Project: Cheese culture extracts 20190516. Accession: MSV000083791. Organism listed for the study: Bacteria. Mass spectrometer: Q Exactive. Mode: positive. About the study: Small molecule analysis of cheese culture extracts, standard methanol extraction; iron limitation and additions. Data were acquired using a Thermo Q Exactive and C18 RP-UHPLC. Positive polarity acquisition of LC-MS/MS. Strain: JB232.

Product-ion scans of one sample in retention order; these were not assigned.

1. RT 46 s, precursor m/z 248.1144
55.9350|58; 57.8991|35; 84.9599|329; 86.0977|43; 102.9704|46; 180.8885|60; 181.9191|67; 192.9111|73; 203.9059|55; 225.8864|83; 225.9141|115; 230.1026|98; 237.9091|265; 248.1144|1000
